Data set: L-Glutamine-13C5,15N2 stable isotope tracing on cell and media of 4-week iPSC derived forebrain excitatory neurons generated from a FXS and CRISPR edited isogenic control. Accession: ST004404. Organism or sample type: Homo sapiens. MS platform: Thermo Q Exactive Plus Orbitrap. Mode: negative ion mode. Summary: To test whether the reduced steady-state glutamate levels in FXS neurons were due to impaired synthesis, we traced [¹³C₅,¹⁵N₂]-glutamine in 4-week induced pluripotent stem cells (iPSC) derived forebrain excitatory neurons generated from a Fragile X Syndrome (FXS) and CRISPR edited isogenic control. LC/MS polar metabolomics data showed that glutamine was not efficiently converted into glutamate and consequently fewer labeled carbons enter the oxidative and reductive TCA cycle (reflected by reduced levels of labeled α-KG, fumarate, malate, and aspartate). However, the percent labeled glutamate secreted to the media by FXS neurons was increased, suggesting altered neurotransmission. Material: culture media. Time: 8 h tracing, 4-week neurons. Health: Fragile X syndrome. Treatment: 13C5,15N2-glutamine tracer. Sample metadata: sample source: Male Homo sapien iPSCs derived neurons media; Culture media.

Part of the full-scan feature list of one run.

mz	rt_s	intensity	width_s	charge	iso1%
151.050	549	2.2e5	9	-	-
338.989	549	2.0e5	5	1	5
135.067	549	1.9e5	4	-	-
225.089	549	1.9e5	4	-	-
228.089	549	1.8e5	3	-	-
159.030	549	1.6e5	6	-	-
266.968	551	2.8e5	7	-	-
114.055	552	1.2e6	48	-	-
325.185	552	2.8e5	55	1	22
98.973	552	2.4e5	6	-	-
137.027	552	2.2e5	7	-	-
170.996	552	2.1e5	30	-	-
115.075	554	5.5e5	48	-	-
229.012	554	5.4e5	13	-	-
311.169	554	2.9e5	64	-	-
114.019	554	2.7e5	4	-	-
96.959	555	3.4e5	13	-	-
135.020	555	2.2e5	9	-	-
467.092	557	2.0e5	18	1	37
74.023	558	5.2e5	10	-	-
457.889	558	1.6e5	12	-	-
237.989	559	1.0e6	12	-	-
135.020	559	5.5e5	4	-	-
219.978	559	1.6e5	10	-	-
91.029	561	1.4e6	6	-	-
157.051	561	1.3e6	6	-	-
122.035	561	1.3e6	6	-	-
120.056	561	1.2e6	6	-	-
148.051	561	1.2e6	6	-	-
171.067	561	1.1e6	6	-	-
121.051	561	1.1e6	6	-	-
105.045	561	1.0e6	6	-	-
133.051	561	1.0e6	6	-	-
136.051	561	8.7e5	6	-	-
130.086	561	8.1e5	6	-	-
163.061	561	7.8e5	6	-	-
90.008	561	7.6e5	6	-	-
150.066	561	7.4e5	6	-	-
159.067	561	7.4e5	6	-	-
147.067	561	7.2e5	6	-	-
162.066	561	5.9e5	6	-	-
92.024	561	5.3e5	6	-	-
173.082	561	3.4e5	6	-	-
135.055	561	3.2e5	6	-	-
137.035	561	3.0e5	6	-	-
228.089	561	2.9e5	4	-	-
123.019	561	2.4e5	6	-	-
225.089	561	2.3e5	4	-	-
255.100	561	2.3e5	4	-	-
176.926	561	2.2e5	7	-	-
138.066	561	2.0e5	6	-	-
176.942	561	2.0e5	17	-	-
239.105	561	1.7e5	3	-	-
237.090	561	1.7e5	4	-	-
230.105	561	1.6e5	4	-	-
151.050	561	1.6e5	6	-	-
243.100	561	1.6e5	4	-	-
196.950	562	8.1e5	16	-	-
216.928	564	9.9e5	58	-	-
390.901	564	6.2e5	27	-	-
174.946	564	5.7e5	35	-	-
93.033	564	5.2e5	62	-	-
80.962	564	4.4e5	16	-	-
316.869	564	3.0e5	20	-	-
488.878	564	2.8e5	19	-	-
145.050	564	2.5e5	6	-	-
103.002	564	1.8e5	25	-	-
334.880	564	1.4e6	29	-	-
121.028	565	5.3e5	59	-	-
236.903	565	4.0e5	56	-	-
84.008	565	3.2e5	30	-	-
152.995	565	2.3e5	16	-	-
198.917	565	2.2e5	52	-	-
115.002	567	9.2e5	9	-	-
136.023	567	5.8e5	9	-	-
74.023	567	5.1e5	4	-	-
105.018	567	4.1e5	24	-	-
96.937	567	3.4e5	7	-	-
333.060	567	2.4e5	9	-	-
398.887	567	2.0e5	19	-	-
118.950	567	1.7e5	36	-	-
298.859	567	1.7e5	17	-	-
259.023	568	8.2e5	16	-	-
96.965	568	8.0e5	9	-	-
80.964	568	4.8e5	52	-	-
134.048	568	3.7e5	24	-	-
357.000	568	2.0e5	17	1	4
117.009	570	2.1e5	9	-	-
128.034	571	1.3e6	12	-	-
116.006	571	2.3e5	16	-	-
136.050	571	2.2e5	7	-	-
115.003	572	1.3e6	9	-	-
114.055	572	1.1e6	13	-	-
136.023	572	9.5e5	7	-	-
314.906	572	7.1e5	57	-	-
119.016	572	3.5e5	16	-	-
436.829	572	2.3e5	32	-	-
610.801	573	2.0e5	27	1	11
118.040	575	1.0e6	6	-	-
122.035	575	8.3e5	6	-	-
157.051	575	7.9e5	6	-	-
90.008	575	7.5e5	6	-	-
134.035	575	7.2e5	6	-	-
171.067	575	6.3e5	6	-	-
159.067	575	5.0e5	6	-	-
186.078	575	4.2e5	6	-	-
175.062	575	4.1e5	6	-	-
412.883	575	4.1e5	36	-	-
189.078	575	4.0e5	6	-	-
119.024	575	3.7e5	6	-	-
187.062	575	3.6e5	6	-	-
198.078	575	3.5e5	4	-	-
144.056	575	3.5e5	6	-	-
173.046	575	3.3e5	4	-	-
172.062	575	3.1e5	6	-	-
160.051	575	3.0e5	6	-	-
177.078	575	2.8e5	6	-	-
133.040	575	2.8e5	6	-	-
164.046	575	2.6e5	4	-	-
183.067	575	2.4e5	4	-	-
147.030	575	2.0e5	6	-	-
96.961	577	3.5e5	7	-	-
445.054	578	1.8e5	13	-	-
96.965	580	3.0e5	16	-	-
157.051	581	1.4e6	16	-	-
120.056	581	1.3e6	17	-	-
105.045	581	1.3e6	16	-	-
130.040	581	1.3e6	10	-	-
133.051	581	1.2e6	16	-	-
107.024	581	1.2e6	10	-	-
171.067	581	1.1e6	10	-	-
159.067	581	1.1e6	16	1	7
93.008	581	1.0e6	7	-	-
150.066	581	1.0e6	16	-	-
90.008	581	1.0e6	14	-	-
108.019	581	9.5e5	16	-	-
124.051	581	9.5e5	16	-	-
123.055	581	9.5e5	16	-	-
110.035	581	9.2e5	10	-	-
175.062	581	9.0e5	16	-	-
95.024	581	8.8e5	16	-	-
162.066	581	8.2e5	10	-	-
147.067	581	7.9e5	16	-	-
186.078	581	7.7e5	14	-	-
99.019	581	7.6e5	26	-	-
189.078	581	7.4e5	10	-	-
149.046	581	7.1e5	10	-	-
125.035	581	6.7e5	16	-	-
172.062	581	5.8e5	9	-	-
111.019	581	5.8e5	10	-	-
137.035	581	5.8e5	10	-	-
187.062	581	5.8e5	10	-	-
146.035	581	5.7e5	9	-	-
144.056	581	5.6e5	10	-	-
160.051	581	5.4e5	14	-	-
74.023	581	5.4e5	45	-	-
116.024	581	5.4e5	9	-	-
177.077	581	5.3e5	9	-	-
198.078	581	5.2e5	9	-	-
119.024	581	5.2e5	9	-	-
202.073	581	5.1e5	14	-	-
111.055	581	5.0e5	26	-	-
146.071	581	5.0e5	10	-	-
138.066	581	4.9e5	16	-	-
133.040	581	4.8e5	10	-	-
164.046	581	4.8e5	9	-	-
173.083	581	4.7e5	16	-	-
152.046	581	4.6e5	10	-	-
173.046	581	4.6e5	9	-	-
216.089	581	4.1e5	9	-	-
150.030	581	4.1e5	7	-	-
190.073	581	4.1e5	7	-	-
201.078	581	3.8e5	10	-	-
120.019	581	3.8e5	9	-	-
108.056	581	3.8e5	16	-	-
184.062	581	3.7e5	9	-	-
135.055	581	3.6e5	17	-	-
158.046	581	3.6e5	10	-	-
166.061	581	3.6e5	10	-	-
138.030	581	3.6e5	10	-	-
214.073	581	3.4e5	9	-	-
139.050	581	3.4e5	20	-	-
191.057	581	3.4e5	10	-	-
174.067	581	3.2e5	9	-	-
113.035	581	3.2e5	16	-	-
183.067	581	3.1e5	9	-	-
188.057	581	3.0e5	7	-	-
147.030	581	3.0e5	16	-	-
210.078	581	2.9e5	7	-	-
96.055	581	2.8e5	16	-	-
151.050	581	2.8e5	20	-	-
185.082	581	2.8e5	16	-	-
178.061	581	2.8e5	14	-	-
156.056	581	2.8e5	7	-	-
200.094	581	2.6e5	7	-	-
127.050	581	2.6e5	16	-	-
196.062	581	2.6e5	7	-	-
165.077	581	2.5e5	7	-	-
225.089	581	2.5e5	3	-	-
205.073	581	2.5e5	10	-	-
200.057	581	2.5e5	7	-	-
151.062	581	2.5e5	9	-	-
191.093	581	2.4e5	7	-	-
89.013	581	2.4e5	7	-	-
159.030	581	2.4e5	16	-	-
174.078	581	2.4e5	7	-	-
155.035	581	2.3e5	7	-	-
161.082	581	2.3e5	9	-	-
193.072	581	2.3e5	29	-	-
162.030	581	2.2e5	7	-	-
164.082	581	2.1e5	9	-	-
154.061	581	2.1e5	16	-	-
211.073	581	2.0e5	7	-	-
158.035	581	2.0e5	7	-	-
203.093	581	2.0e5	7	-	-
158.072	581	1.9e5	7	-	-
188.094	581	1.9e5	7	-	-
162.078	581	1.8e5	7	-	-
203.057	581	1.7e5	7	-	-
79.029	581	1.7e5	7	-	-
172.051	581	1.7e5	9	-	-
117.045	581	1.7e5	9	-	-
185.046	581	1.7e5	7	-	-
176.082	581	1.7e5	7	-	-
255.100	581	1.6e5	6	-	-
289.034	582	3.0e5	14	-	-
81.044	585	9.6e5	26	-	-
82.040	585	8.1e5	16	-	-
114.019	585	3.4e5	16	-	-
134.071	585	3.1e5	14	-	-
146.054	585	1.9e5	7	-	-
207.014	587	4.8e5	17	-	-
91.021	587	2.9e5	139	-	-
152.985	588	3.1e5	13	-	-
121.051	591	1.2e6	16	-	-
136.051	591	1.1e6	6	-	-
128.034	591	1.1e6	6	-	-
119.024	591	4.8e5	6	-	-
402.995	591	3.8e5	19	-	-
569.056	591	1.9e5	16	-	-
89.013	593	3.3e5	6	-	-
527.958	593	2.6e5	17	1	32
228.089	593	2.6e5	6	1	4
119.060	593	2.5e5	6	-	-
156.056	593	2.4e5	6	-	-
212.094	593	2.4e5	7	-	-
158.035	593	2.0e5	6	-	-
263.476	593	1.7e5	16	2	23
243.100	593	1.6e5	3	-	-
254.914	594	6.4e5	61	-	-
131.035	597	1.1e6	6	-	-
98.023	597	6.4e5	6	-	-
96.959	597	4.8e5	38	-	-
171.067	601	1.4e6	6	-	-
90.008	601	1.3e6	6	-	-
159.067	601	1.2e6	6	-	-
93.008	601	1.1e6	6	-	-
108.019	601	9.8e5	6	-	-
172.062	601	6.8e5	6	-	-
160.051	601	6.2e5	6	-	-
116.024	601	6.1e5	6	-	-
134.046	601	5.3e5	93	-	-
96.008	601	5.3e5	22	-	-
184.062	601	4.4e5	6	-	-
123.019	601	4.3e5	6	-	-
174.067	601	3.5e5	6	-	-
188.057	601	3.3e5	6	-	-
210.078	601	3.1e5	9	-	-
156.056	601	2.9e5	7	-	-
196.062	601	2.8e5	4	-	-
89.013	601	2.8e5	7	-	-
225.089	601	2.8e5	4	-	-
228.089	601	2.8e5	4	-	-
133.059	601	2.7e5	4	-	-
174.078	601	2.5e5	6	-	-
159.030	601	2.5e5	4	-	-
200.057	601	2.4e5	16	-	-
135.067	601	2.3e5	6	-	-
162.078	601	2.3e5	6	-	-
98.035	601	2.2e5	4	-	-
230.105	601	2.0e5	4	-	-
172.051	601	2.0e5	6	-	-
226.073	601	2.0e5	6	-	-
237.089	601	2.0e5	4	-	-
176.082	601	1.7e5	7	-	-
232.084	601	1.7e5	6	-	-
241.084	601	1.7e5	3	-	-
143.035	601	1.7e5	20	-	-
242.105	601	1.6e5	4	-	-
213.078	601	1.6e5	4	-	-
239.105	601	1.6e5	4	-	-
184.985	603	8.5e5	22	-	-
259.023	604	6.7e5	18	1	7
131.035	606	1.0e6	4	-	-
228.089	606	1.6e5	6	-	-
225.089	606	1.6e5	4	-	-
629.276	606	1.9e5	21	-	-
116.071	607	4.3e5	10	-	-
461.028	607	2.9e5	14	-	-
615.260	607	2.2e5	21	-	-
128.034	609	1.3e6	65	-	-
425.081	609	2.1e5	16	1	21
489.077	609	4.0e5	14	1	18
443.017	609	3.1e5	13	1	14
309.097	609	2.4e5	19	-	-
308.101	610	4.6e5	16	-	-
146.045	610	3.3e5	22	-	-
306.094	610	2.4e5	16	-	-
93.033	611	4.7e5	122	1	8
151.037	611	3.5e5	13	2	15
96.008	611	3.5e5	6	-	-
423.043	611	2.9e5	13	1	16
130.032	611	2.1e5	13	-	-
607.175	611	1.6e5	9	1	30
325.066	612	2.5e5	13	1	15
149.008	613	2.8e5	16	-	-
131.035	613	2.1e5	9	-	-
473.073	613	5.4e5	9	1	15
168.973	614	2.1e5	7	-	-
168.986	617	2.0e5	17	-	-
336.888	619	1.7e5	45	-	-
289.068	620	2.8e5	13	1	9
150.970	622	9.5e5	17	-	-
169.980	623	2.8e5	17	-	-
168.973	623	2.2e5	15	-	-
136.051	624	5.7e5	7	-	-
338.067	626	1.7e5	12	1	13
136.051	629	1.2e6	6	-	-
228.089	629	3.4e5	3	-	-
225.089	629	2.9e5	3	-	-
243.100	629	2.2e5	3	-	-
225.985	629	2.1e5	12	-	-
241.084	629	1.9e5	3	-	-
232.084	629	1.8e5	3	-	-
107.037	629	1.7e5	4	-	-
242.105	629	1.6e5	3	-	-
215.094	629	1.6e5	12	-	-
209.030	632	2.7e5	17	-	-
165.040	633	5.5e5	17	-	-
138.970	633	4.1e5	33	-	-
226.073	633	1.8e5	4	-	-
254.991	633	2.8e5	13	1	4
166.974	635	6.7e5	12	-	-
88.987	635	6.2e5	15	-	-
124.051	638	8.3e5	28	-	-
125.035	638	5.7e5	26	-	-
138.066	638	5.0e5	28	-	-
152.046	638	4.1e5	17	-	-
139.050	638	3.4e5	26	-	-
138.030	638	3.3e5	26	-	-
228.089	638	3.3e5	4	1	3
135.030	638	3.2e5	23	-	-
225.089	638	3.1e5	4	1	4
134.071	638	3.1e5	28	-	-
161.082	638	2.9e5	28	-	-
96.008	638	2.8e5	26	-	-
164.082	638	2.5e5	28	-	-
191.093	638	2.1e5	17	-	-
76.003	638	2.1e5	10	-	-
188.094	638	1.7e5	17	-	-
115.014	638	1.7e5	12	-	-
229.084	638	1.6e5	8	-	-
153.030	638	1.6e5	16	-	-
92.024	642	1.4e6	26	1	4
136.051	642	1.3e6	6	-	-
82.029	642	1.2e6	22	-	-
107.024	642	9.0e5	26	-	-
108.019	642	7.8e5	26	-	-
95.024	642	7.6e5	28	-	-
110.035	642	7.5e5	28	-	-
305.069	642	5.1e5	12	2	43
74.023	642	4.6e5	45	-	-
111.019	642	4.2e5	26	-	-
166.061	642	3.4e5	26	-	-
94.003	642	3.2e5	13	-	-
114.018	642	2.9e5	41	-	-
160.062	642	2.5e5	26	-	-
140.046	642	2.4e5	28	-	-
146.054	642	2.4e5	28	-	-
137.046	642	2.0e5	26	-	-
104.024	642	1.9e5	25	-	-
98.035	642	1.8e5	26	-	-
617.161	642	8.8e5	13	1	40
614.156	642	6.6e5	13	1	62
633.129	642	1.6e5	16	-	-
616.163	643	1.1e6	13	-	-
307.578	643	2.5e5	12	2	60
247.057	645	4.4e5	12	1	9
261.073	645	2.3e5	13	-	-
194.937	649	1.7e5	33	-	-
163.062	651	1.4e6	28	1	8
121.051	651	1.3e6	28	-	-
90.009	651	1.3e6	9	-	-
159.067	651	1.2e6	26	-	-
175.062	651	1.1e6	28	-	-
186.078	651	9.9e5	28	-	-
150.066	651	9.6e5	28	-	-
147.067	651	9.0e5	26	-	-
93.008	651	8.8e5	26	-	-
162.066	651	8.7e5	28	-	-
